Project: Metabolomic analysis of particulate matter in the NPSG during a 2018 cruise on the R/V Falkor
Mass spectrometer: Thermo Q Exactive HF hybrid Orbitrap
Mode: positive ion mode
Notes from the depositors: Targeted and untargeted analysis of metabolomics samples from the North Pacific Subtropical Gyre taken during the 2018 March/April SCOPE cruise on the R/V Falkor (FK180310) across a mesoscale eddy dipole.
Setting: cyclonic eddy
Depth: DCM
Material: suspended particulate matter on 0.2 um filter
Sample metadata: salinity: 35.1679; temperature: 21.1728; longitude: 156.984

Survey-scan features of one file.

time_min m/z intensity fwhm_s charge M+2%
1.92 396.223 6.0e4 8 - -
1.94 185.117 1.7e5 461 - -
1.94 212.165 1.5e5 8 - -
1.94 230.175 1.3e5 12 - -
1.94 192.160 1.2e5 7 - -
1.94 147.117 1.1e5 424 - -
1.94 101.080 8.0e4 322 - -
1.94 367.173 7.5e4 9 - -
1.94 143.107 7.1e4 28 - -
1.94 309.168 6.8e4 24 - -
1.94 397.184 6.6e4 14 - -
1.94 381.231 6.6e4 23 - -
1.94 319.195 6.5e4 16 - -
1.94 235.133 5.7e4 40 - -
1.96 188.958 3.7e5 7 - -
1.96 190.957 3.2e5 7 - -
1.96 234.134 2.3e5 468 - -
1.96 302.196 2.1e5 20 - -
1.96 397.912 1.8e5 6 - -
1.96 105.070 1.8e5 471 - -
1.96 399.912 1.6e5 6 - -
1.96 149.096 1.5e5 466 - -
1.96 228.160 1.2e5 78 - -
1.96 256.155 7.6e4 72 - -
1.96 432.260 6.6e4 77 - -
1.97 448.255 6.6e4 12 - -
1.99 127.112 7.1e4 67 - -
1.99 366.249 5.4e4 11 - -
2.00 117.103 1.1e5 13 - -
2.00 140.107 7.0e4 141 - -
2.00 221.154 6.1e4 9 - -
2.00 422.275 6.0e4 10 - -
2.02 93.070 1.8e5 476 - -
2.02 156.102 1.7e5 139 - -
2.02 217.107 1.4e5 49 - -
2.02 209.123 1.2e5 4 - -
2.02 192.102 1.1e5 145 - -
2.02 281.137 8.2e4 335 - -
2.02 221.117 7.8e4 199 - -
2.02 159.117 7.7e4 84 - -
2.03 165.091 3.3e5 413 - -
2.03 139.112 2.7e5 477 - -
2.03 198.149 2.5e5 5 - -
2.03 119.086 2.5e5 307 - -
2.03 225.112 2.3e5 88 - -
2.03 260.150 2.0e5 460 - -
2.03 237.149 1.5e5 389 - -
2.03 226.144 1.5e5 17 - -
2.03 199.133 1.2e5 412 - -
2.03 332.170 1.1e5 335 - -
2.03 229.107 9.3e4 51 - -
2.03 260.186 8.2e4 283 - -
2.03 318.155 7.7e4 165 - -
2.03 258.170 7.2e4 121 - -
2.03 331.175 7.0e4 55 - -
2.03 239.089 6.8e4 30 - -
2.03 158.118 6.5e4 18 - -
2.03 354.213 6.3e4 4 - -
2.03 374.254 5.8e4 13 - -
2.05 210.160 3.1e5 5 - -
2.05 167.107 3.0e5 467 - -
2.05 181.086 2.0e5 417 - -
2.05 169.134 1.9e5 129 - -
2.05 230.139 1.8e5 466 - -
2.05 151.075 1.6e5 256 - -
2.05 187.144 1.5e5 6 - -
2.05 242.139 1.5e5 79 - -
2.05 223.133 1.5e5 466 - -
2.05 135.081 1.4e5 474 - -
2.05 225.123 1.2e5 11 - -
2.05 241.107 1.2e5 423 - -
2.05 214.144 1.2e5 431 - -
2.05 272.149 1.1e5 40 - -
2.05 301.126 1.0e5 76 - -
2.05 147.081 9.9e4 64 - -
2.05 227.091 8.6e4 6 - -
2.05 207.102 8.6e4 302 - -
2.05 284.149 8.3e4 124 - -
2.05 184.097 8.0e4 29 - -
2.05 216.123 7.5e4 256 - -
2.05 143.070 7.4e4 273 - -
2.05 315.142 6.8e4 9 - -
2.05 181.134 6.7e4 4 - -
2.05 288.144 5.7e4 7 - -
2.05 203.092 5.5e4 5 - -
2.05 338.181 5.4e4 13 - -
2.06 127.076 2.8e5 294 - -
2.06 125.060 2.6e5 479 - -
2.06 155.070 2.2e5 415 - -
2.06 264.144 2.1e5 7 - -
2.06 199.097 2.1e5 294 - -
2.06 151.087 2.0e5 474 - -
2.06 201.112 1.8e5 295 - -
2.06 181.026 1.8e5 6 - -
2.06 167.071 1.6e5 435 - -
2.06 187.097 1.5e5 50 - -
2.06 210.113 1.4e5 85 - -
2.06 95.050 1.4e5 462 - -
2.06 226.108 1.3e5 11 - -
2.06 232.118 1.1e5 27 - -
2.06 202.108 1.1e5 15 - -
2.06 98.061 9.5e4 413 - -
2.06 141.054 7.5e4 27 - -
2.06 294.155 6.7e4 40 - -
2.06 244.118 6.7e4 39 - -
2.06 142.086 6.5e4 31 - -
2.06 208.097 6.2e4 6 - -
2.08 212.128 3.0e5 34 - -
2.08 125.071 2.8e5 478 - -
2.08 185.081 2.7e5 9 - -
2.08 111.044 2.0e5 456 - -
2.08 247.167 1.3e5 10 - -
2.08 178.086 1.2e5 5 - -
2.08 183.113 9.5e4 39 - -
2.08 149.082 5.8e4 16 - -
2.08 84.045 5.7e4 8 - -
2.09 112.076 3.7e5 486 - -
2.09 171.065 1.6e5 18 - -
2.09 228.123 1.5e5 431 - -
2.09 198.113 9.4e4 118 - -
2.09 157.170 6.6e4 40 - -
2.09 188.092 6.2e4 8 - -
2.09 96.958 5.5e4 23 - -
2.11 154.086 1.6e5 485 - -
2.11 172.116 9.1e4 316 - -
2.11 240.123 8.4e4 36 - -
2.11 214.108 8.3e4 26 - -
2.11 119.090 6.8e4 70 - -
2.11 88.040 6.3e4 23 - -
2.12 250.129 1.2e5 30 - -
2.12 138.055 7.4e4 144 - -
2.12 396.223 6.2e4 19 - -
2.12 315.301 6.1e4 13 - -
2.14 225.208 1.1e5 163 - -
2.14 166.071 6.6e4 30 - -
2.14 71.050 4.6e4 6 - -
2.17 90.056 5.4e4 30 - -
2.17 135.067 5.1e4 13 - -
2.18 89.060 1.7e5 20 - -
2.20 383.205 5.6e4 10 - -
2.20 148.097 4.9e4 10 - -
2.23 133.086 9.0e4 12 - -
2.23 164.107 8.8e4 82 - -
2.23 209.123 6.7e4 4 - -
2.23 281.175 5.5e4 13 - -
2.23 112.087 5.1e4 5 - -
2.24 110.072 2.2e5 104 - -
2.24 131.118 2.0e5 435 - -
2.24 223.094 1.3e5 32 - -
2.24 111.040 8.9e4 13 - -
2.24 126.092 7.3e4 240 - -
2.24 118.123 6.5e4 38 - -
2.24 313.045 6.4e4 14 - -
2.24 319.195 5.9e4 12 - -
2.24 152.128 5.7e4 4 - -
2.24 313.126 5.0e4 18 - -
2.26 181.031 2.5e5 28 - -
2.26 166.046 2.1e5 49 - -
2.26 163.033 1.8e5 224 - -
2.26 357.099 1.4e5 255 - -
2.26 122.547 1.0e5 120 - -
2.26 197.009 9.6e4 31 - -
2.26 194.085 9.1e4 52 - -
2.26 147.092 8.7e4 26 - -
2.26 183.029 7.5e4 22 - -
2.26 169.069 7.2e4 48 - -
2.26 140.021 7.0e4 19 - -
2.26 103.051 6.6e4 18 - -
2.26 73.532 6.5e4 21 - -
2.26 165.051 5.6e4 7 - -
2.28 100.025 1.0e5 53 - -
2.28 244.935 5.8e4 13 - -
2.28 298.097 5.5e4 9 - -
2.28 225.021 5.4e4 7 - -
2.29 190.072 6.7e4 16 - -
2.29 251.985 6.3e4 13 - -
2.29 87.056 5.5e4 12 - -
2.31 219.989 5.2e4 16 - -
2.34 73.077 5.8e4 4 - -
2.34 138.066 4.9e4 8 - -
2.35 200.128 2.2e5 62 - -
2.35 112.051 7.6e4 97 - -
2.35 135.097 6.6e4 17 - -
2.35 336.326 4.9e4 9 - -
2.37 315.143 4.7e4 8 - -
2.38 122.071 1.1e5 293 - -
2.38 173.079 9.9e4 31 - -
2.38 112.087 8.7e4 7 - -
2.38 103.087 8.0e4 27 - -
2.38 113.071 7.8e4 65 - -
2.38 202.922 5.9e4 9 - -
2.38 323.147 5.5e4 8 - -
2.41 221.154 5.1e4 15 - -
2.43 151.092 5.8e4 6 - -
2.43 140.143 4.8e4 15 - -
2.44 341.104 7.5e4 27 - -
2.44 243.207 6.2e4 28 - -
2.44 369.227 5.0e4 14 - -
2.44 161.999 4.8e4 8 - -
2.46 365.237 4.3e4 8 - -
